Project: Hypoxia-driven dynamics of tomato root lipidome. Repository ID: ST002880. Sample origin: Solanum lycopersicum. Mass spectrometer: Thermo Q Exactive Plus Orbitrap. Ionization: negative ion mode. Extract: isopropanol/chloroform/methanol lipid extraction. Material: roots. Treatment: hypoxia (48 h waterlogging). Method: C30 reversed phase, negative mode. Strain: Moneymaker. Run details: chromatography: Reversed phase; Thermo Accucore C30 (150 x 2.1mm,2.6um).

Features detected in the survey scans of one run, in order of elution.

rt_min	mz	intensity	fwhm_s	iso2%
0.09	255.9140	5.9e4	16	-
0.11	325.8958	7.5e4	14	-
0.11	152.8855	6.2e4	11	-
0.14	247.8795	1.9e5	15	-
0.14	201.8014	1.1e5	8	-
0.14	171.8596	6.6e4	11	-
0.17	293.8697	3.5e5	25	-
0.19	256.9062	1.2e5	29	-
0.22	417.8757	2.5e5	16	-
0.22	115.9157	1.1e5	8	-
0.24	115.9605	1.0e5	24	-
0.24	335.9122	8.5e4	25	-
0.29	144.9283	8.7e4	5	-
0.31	100.9245	4.6e5	18	-
0.31	116.9318	5.4e4	6	-
0.37	207.8361	4.4e5	8	-
0.37	319.8170	3.0e5	7	85
0.37	160.9344	1.5e5	41	-
0.37	153.8675	1.5e5	10	-
0.37	170.8323	1.5e5	27	-
0.37	209.8332	1.5e5	8	-
0.37	201.8013	1.1e5	6	-
0.37	255.8221	1.0e5	8	-
0.37	155.8645	9.8e4	8	-
0.37	193.8148	6.4e4	5	-
0.40	168.8353	1.2e5	18	-
0.40	257.8190	9.8e4	6	-
0.40	172.8292	8.0e4	20	-
0.40	160.8408	7.7e4	6	-
0.48	115.9159	9.2e4	19	-
0.50	117.9177	4.3e5	12	-
0.50	115.9151	1.0e5	23	-
0.55	115.8784	8.7e4	20	-
0.57	116.9313	5.0e4	15	-
0.58	115.9236	9.4e4	27	-
0.62	100.9245	3.5e5	4	-
0.74	144.8671	5.3e4	6	-
0.75	100.9245	4.0e5	14	-
0.75	343.8522	6.9e4	15	-
0.76	341.8572	1.8e5	14	-
0.76	115.9595	9.4e4	14	-
0.76	144.9791	7.0e4	13	-
0.78	113.0231	1.1e5	8	-
0.78	340.8596	8.8e4	15	-
0.79	342.8549	2.6e5	13	-
0.79	194.9291	9.6e4	17	-
0.79	206.8826	5.7e4	22	-
0.80	332.8265	8.4e4	12	-
0.80	222.8778	6.6e4	27	-
0.81	146.9222	3.1e5	16	-
0.82	165.8363	4.3e5	5	-
0.82	165.8934	3.5e5	3	-
0.82	137.8906	2.5e5	5	-
0.82	181.8885	2.2e5	3	-
0.82	115.8784	9.3e4	5	-
0.82	144.8652	8.4e4	5	-
0.85	183.8971	3.7e5	13	-
0.85	132.8989	2.7e5	5	-
0.85	173.8682	1.6e5	9	-
0.85	134.9206	1.6e5	36	-
0.85	175.8653	1.0e5	8	-
0.88	236.8449	3.9e5	6	-
0.88	129.9616	3.8e5	11	-
0.88	335.0987	3.4e5	8	-
0.88	112.9449	3.2e5	8	-
0.88	228.9933	3.1e5	10	-
0.88	112.9882	2.6e5	14	-
0.88	374.1244	1.9e5	8	-
0.88	659.2171	1.6e5	6	-
0.88	251.8853	1.3e5	9	-
0.88	237.0250	1.3e5	8	-
0.88	136.8618	1.2e5	8	-
0.88	158.9092	6.9e4	8	-
0.90	246.8739	4.8e5	6	-
0.90	172.9404	4.7e5	6	-
0.90	481.1121	4.6e5	8	-
0.90	338.8670	4.5e5	8	-
0.90	348.1009	4.5e5	8	23
0.90	168.8567	4.5e5	6	-
0.90	314.8616	4.2e5	6	-
0.90	437.1579	4.1e5	8	-
0.90	391.0803	4.1e5	6	-
0.90	328.8384	4.1e5	6	-
0.90	385.1144	4.1e5	10	-
0.90	348.0540	4.1e5	6	-
0.90	166.8596	4.0e5	6	-
0.90	111.0074	3.9e5	11	-
0.90	132.8666	3.8e5	10	-
0.90	327.1216	3.7e5	10	-
0.90	284.7750	3.7e5	6	-
0.90	240.0279	3.7e5	10	-
0.90	306.9193	3.6e5	6	-
0.90	230.8997	3.6e5	6	-
0.90	261.1343	3.6e5	13	-
0.90	397.1272	3.6e5	8	-
0.90	294.8038	3.4e5	6	-
0.90	330.8357	3.4e5	6	-
0.90	260.8508	3.4e5	8	-
0.90	272.8771	3.2e5	8	-
0.90	364.0960	3.2e5	8	-
0.90	304.8326	3.2e5	9	-
0.90	215.0324	3.2e5	8	-
0.90	316.9477	3.1e5	6	-
0.90	358.1299	3.1e5	13	-
0.90	196.0245	2.7e5	11	-
0.90	318.8095	2.7e5	6	-
0.90	299.0905	2.7e5	8	-
0.90	439.1741	2.7e5	8	-
0.90	329.0872	2.7e5	17	-
0.90	302.8355	2.7e5	6	-
0.90	262.8481	2.6e5	6	-
0.90	224.8187	2.5e5	6	-
0.90	324.8904	2.5e5	6	-
0.90	390.8808	2.5e5	6	-
0.90	145.0131	2.5e5	10	-
0.90	301.0718	2.4e5	8	-
0.90	119.9457	2.3e5	6	-
0.90	252.8190	2.3e5	6	-
0.90	176.8885	2.3e5	6	-
0.90	421.0909	2.3e5	6	-
0.90	396.8255	2.2e5	6	-
0.90	134.8636	2.2e5	8	-
0.90	225.0612	2.2e5	13	-
0.90	406.8544	2.2e5	6	-
0.90	188.9145	2.1e5	8	-
0.90	152.9950	2.1e5	11	-
0.90	127.0365	2.0e5	10	-
0.90	435.1877	2.0e5	11	-
0.90	340.8641	1.9e5	6	-
0.90	369.1323	1.9e5	10	-
0.90	465.1984	1.8e5	11	-
0.90	310.7779	1.8e5	6	-
0.90	250.8219	1.8e5	6	-
0.90	425.1582	1.7e5	8	-
0.90	319.0592	1.7e5	6	-
0.90	129.9745	1.7e5	6	-
0.90	382.8491	1.6e5	7	-
0.90	354.8408	1.6e5	6	-
0.90	222.0899	1.6e5	6	-
0.90	286.8537	1.6e5	6	-
0.90	159.0289	1.5e5	13	-
0.90	398.8226	1.5e5	6	-
0.90	363.1301	1.4e5	10	-
0.90	423.0898	1.4e5	8	-
0.90	130.9625	1.4e5	10	-
0.90	187.0604	1.4e5	10	-
0.90	437.2033	1.3e5	10	-
0.90	393.1772	1.3e5	14	-
0.90	431.1922	1.3e5	10	-
0.90	198.9444	1.3e5	6	-
0.90	399.1241	1.3e5	6	-
0.90	555.1638	1.2e5	6	-
0.90	250.0567	1.2e5	8	-
0.90	393.0777	1.2e5	6	-
0.90	266.9327	1.2e5	6	-
0.90	282.9065	1.2e5	6	-
0.90	211.0607	1.2e5	13	-
0.90	319.1317	1.1e5	6	-
0.90	162.8415	1.1e5	6	-
0.90	455.1692	1.1e5	6	-
0.90	377.1455	1.1e5	8	-
0.90	137.0345	9.3e4	10	-
0.90	122.9246	8.1e4	6	-
0.93	113.0230	4.1e5	11	-
0.93	348.8959	3.5e5	8	-
0.93	112.9890	3.2e5	6	-
0.93	255.0909	2.9e5	8	-
0.93	202.8915	2.0e5	8	-
0.93	112.9790	1.4e5	8	-
0.93	242.0249	1.3e5	6	-
0.93	179.0553	1.2e5	11	-
0.93	124.8932	1.1e5	9	-
0.93	391.1611	8.9e4	10	-
0.93	155.0339	6.6e4	9	-
0.96	287.0021	4.4e5	14	-
0.96	321.1458	4.1e5	11	-
0.96	212.9204	3.9e5	10	-
0.96	379.1252	2.2e5	10	-
0.96	248.0927	1.8e5	8	-
0.96	296.8823	1.3e5	8	-
0.96	175.0603	1.1e5	11	-
0.98	337.1507	4.5e5	14	-
0.98	131.0337	3.8e5	16	-
0.98	282.1137	3.7e5	13	-
0.98	449.2034	3.5e5	13	-
0.98	167.0340	3.4e5	13	-
0.98	177.0185	3.4e5	10	-
0.98	189.0761	3.2e5	13	-
0.98	265.1196	3.0e5	10	-
0.98	203.0919	3.0e5	11	-
0.98	130.9430	3.0e5	10	-
0.98	309.1195	3.0e5	13	-
0.98	201.0762	2.8e5	13	-
0.98	295.0671	2.8e5	6	-
0.98	122.0234	2.8e5	10	-
0.98	379.1614	2.4e5	13	-
0.98	112.9457	2.4e5	11	-
0.98	431.2289	2.2e5	10	-
0.98	283.1182	2.1e5	13	-
0.98	161.0809	2.1e5	8	-
0.98	261.9142	2.1e5	17	-
0.98	479.2501	2.0e5	10	-
0.98	235.0609	1.9e5	11	-
0.98	521.1244	1.8e5	14	-
0.98	249.0614	1.7e5	11	-
0.98	157.0107	1.6e5	10	-
0.98	164.0343	1.5e5	11	-
0.98	253.1080	1.5e5	8	-
0.98	291.1354	1.4e5	8	-
0.98	401.0669	1.4e5	10	-
0.98	165.0183	1.4e5	13	-
0.98	260.9162	1.2e5	12	-
0.98	375.1667	1.2e5	13	-
0.98	198.0402	1.2e5	10	-
0.98	161.0445	1.2e5	24	-
0.98	389.1816	9.0e4	11	-
1.01	175.0967	4.8e5	8	-
1.01	165.0547	4.5e5	8	-
1.01	257.0819	4.5e5	6	-
1.01	215.0920	4.5e5	14	-
1.01	214.1444	4.4e5	11	-
1.01	257.1031	4.4e5	10	-
1.01	177.0548	4.4e5	8	-
1.01	163.0391	4.3e5	11	-
1.01	168.0293	4.1e5	10	-
1.01	117.0179	3.8e5	14	-
1.01	315.1449	3.7e5	13	-
1.01	143.0702	3.7e5	13	-
1.01	154.0135	3.5e5	10	-
1.01	479.2137	3.4e5	10	-
1.01	149.0233	3.4e5	11	-
1.01	229.1078	3.2e5	13	-
1.01	323.1863	3.2e5	10	-
1.01	231.0871	3.2e5	14	-
1.01	497.2243	3.2e5	6	-
1.01	273.0899	3.0e5	11	-
1.01	241.1079	2.8e5	10	-
1.01	213.0764	2.8e5	14	-
1.01	279.1351	2.7e5	8	-
1.01	214.1080	2.7e5	6	-
1.01	161.0234	2.7e5	6	-
1.01	273.1346	2.6e5	14	-
1.01	193.0498	2.6e5	13	-
1.01	176.0345	2.5e5	6	-
1.01	259.1188	2.5e5	10	-
1.01	231.1235	2.3e5	11	-
1.01	425.1822	2.3e5	8	-
1.01	415.1976	2.2e5	10	-
1.01	255.0664	2.2e5	10	-
1.01	417.2134	2.1e5	13	-
1.01	477.2345	2.1e5	11	-
1.01	115.0194	2.1e5	6	-
1.01	103.0386	2.0e5	16	-
1.01	236.0924	2.0e5	8	-
1.01	115.0387	2.0e5	11	-
1.01	301.1294	1.9e5	18	-
1.01	403.1980	1.9e5	10	-
1.01	195.0656	1.9e5	11	-
1.01	267.1239	1.8e5	13	-
1.01	351.1230	1.8e5	10	-
1.01	395.1910	1.8e5	14	-
1.01	271.1189	1.8e5	11	-
1.01	623.2401	1.8e5	13	-
1.01	183.0654	1.8e5	14	-
1.01	245.1030	1.7e5	11	-
1.01	569.2448	1.7e5	13	-
1.01	200.1285	1.6e5	11	-
1.01	127.0751	1.6e5	21	-
1.01	583.2606	1.6e5	6	-
1.01	190.0502	1.6e5	6	-
1.01	169.0497	1.5e5	16	-
1.01	222.0767	1.5e5	8	-
1.01	233.1028	1.4e5	13	-
1.01	271.0610	1.4e5	11	-
1.01	153.0183	1.4e5	11	-
1.01	279.1269	1.3e5	8	-
1.01	297.1344	1.3e5	11	-
1.01	461.2032	1.2e5	10	-
1.01	178.0501	1.2e5	10	-
1.01	167.0704	1.2e5	16	-
1.01	275.1139	1.1e5	10	-
1.01	475.2185	1.1e5	10	-
1.01	343.1022	9.9e4	10	-
1.01	337.1286	9.6e4	11	-
1.04	320.2232	3.7e5	10	-
1.04	271.1552	3.5e5	18	-
1.04	167.1068	3.3e5	8	-
1.04	238.0719	3.2e5	10	-
1.04	135.0439	3.1e5	8	-
1.04	273.1707	2.8e5	13	-
1.04	118.0285	2.7e5	6	-
1.04	251.0172	2.7e5	8	-
1.04	155.0703	2.6e5	11	-
1.04	279.1602	2.5e5	14	-
1.04	341.1969	2.4e5	13	-
1.04	121.0716	2.4e5	6	-
1.04	353.1610	2.3e5	8	-
1.04	343.1402	2.3e5	10	-
1.04	179.0705	2.2e5	10	-
1.04	311.1502	2.2e5	13	-
1.04	289.1449	2.1e5	8	-
1.04	327.1817	2.0e5	10	-
1.04	299.1865	1.9e5	8	-
1.04	209.0812	1.9e5	10	-
1.04	195.1019	1.9e5	10	-
1.04	155.1066	1.8e5	10	-
1.04	337.1660	1.8e5	6	-
1.04	166.0500	1.6e5	16	-
1.04	127.0388	1.5e5	24	-
1.04	197.1177	1.5e5	16	-
1.04	223.0972	1.5e5	10	-
1.04	399.2023	1.5e5	8	-
1.04	247.1187	1.5e5	14	-
1.04	347.1714	1.4e5	11	-
1.04	611.2555	1.4e5	13	-
1.04	105.0179	1.3e5	8	-
1.04	259.1915	1.3e5	11	-
1.04	275.1503	1.3e5	10	-
1.04	385.1875	1.3e5	10	-
1.04	259.0646	1.2e5	13	-
1.04	285.0770	1.2e5	6	-
1.04	251.1288	1.1e5	6	-
1.04	411.1596	1.1e5	10	-
1.04	381.1920	1.0e5	10	-
1.04	359.1335	1.0e5	16	-
1.06	327.2177	4.6e5	13	-
1.06	315.1812	4.5e5	13	-
1.06	207.0656	4.2e5	10	-
1.06	257.1394	4.0e5	13	-
1.06	305.1181	3.3e5	14	-
1.06	125.0958	3.2e5	11	-
1.06	245.1393	2.9e5	13	-
1.06	261.0980	2.7e5	11	-
1.06	225.0550	2.5e5	10	-
1.06	135.0286	2.3e5	10	-
1.06	171.9461	1.9e5	10	-
1.06	153.0910	1.9e5	11	-
1.06	259.1552	1.8e5	11	-
1.06	301.2021	1.6e5	10	-
1.06	357.1921	1.5e5	18	-
1.06	321.1708	1.4e5	14	-
1.06	265.1444	1.3e5	8	-
1.06	207.0504	1.1e5	28	-
1.06	128.0340	1.1e5	8	-
1.06	183.1382	9.3e4	11	-
1.09	152.0342	4.2e5	8	-
1.09	199.1333	4.0e5	13	-
1.09	185.1175	3.5e5	11	-
1.09	285.1709	2.9e5	14	-
1.09	303.1450	2.4e5	13	-
1.09	291.0697	1.4e5	6	-
1.09	323.1505	1.2e5	10	-
1.09	174.0398	9.8e4	6	-
1.09	273.0438	9.7e4	10	-
1.09	371.2076	6.3e4	11	-
1.12	165.9780	4.6e5	14	-
1.12	439.1971	4.5e5	8	-
1.12	175.0238	4.3e5	8	-
1.12	311.1865	2.9e5	13	-
1.12	217.1440	2.7e5	11	-
1.12	709.3267	2.6e5	6	-
1.12	192.1023	2.3e5	8	-
1.12	213.1490	2.0e5	13	-
1.12	112.9882	1.1e5	13	-
1.12	158.9675	1.0e5	19	-
1.14	553.1745	4.7e5	6	-
1.14	795.2749	4.5e5	6	-
1.14	132.8666	3.9e5	11	-
1.14	280.0616	3.6e5	5	-
1.14	423.1638	3.1e5	10	-
1.14	346.2026	2.4e5	10	-
1.14	495.2862	2.2e5	8	-
1.14	421.2082	2.1e5	16	-
1.14	134.8637	2.1e5	11	-
1.14	749.2852	2.1e5	6	-
1.14	296.1502	2.0e5	18	-
1.14	281.1757	1.8e5	14	-
1.14	269.1759	1.8e5	16	-
1.14	283.1915	1.6e5	16	-
1.14	319.1764	1.6e5	11	-
1.14	413.1429	1.4e5	10	-
1.14	307.1915	1.3e5	14	-
1.14	291.1604	9.7e4	14	-
1.14	305.1761	8.6e4	10	-
1.17	331.1494	4.5e5	5	-
1.17	231.1598	4.3e5	6	-
1.17	343.2126	3.9e5	8	-
1.17	617.2814	3.9e5	6	-
1.17	101.0593	3.5e5	16	-
1.17	577.3391	3.5e5	5	-
1.17	392.0934	3.4e5	8	-
1.17	257.1757	3.3e5	8	-
1.17	343.1691	3.2e5	8	-
1.17	381.1531	3.0e5	14	-
1.17	325.1657	3.0e5	16	-
1.17	225.1491	2.6e5	11	-
1.17	329.1971	2.2e5	13	-
1.17	287.2228	2.0e5	13	-
1.17	348.2182	1.9e5	8	-
1.17	177.0912	1.7e5	10	-
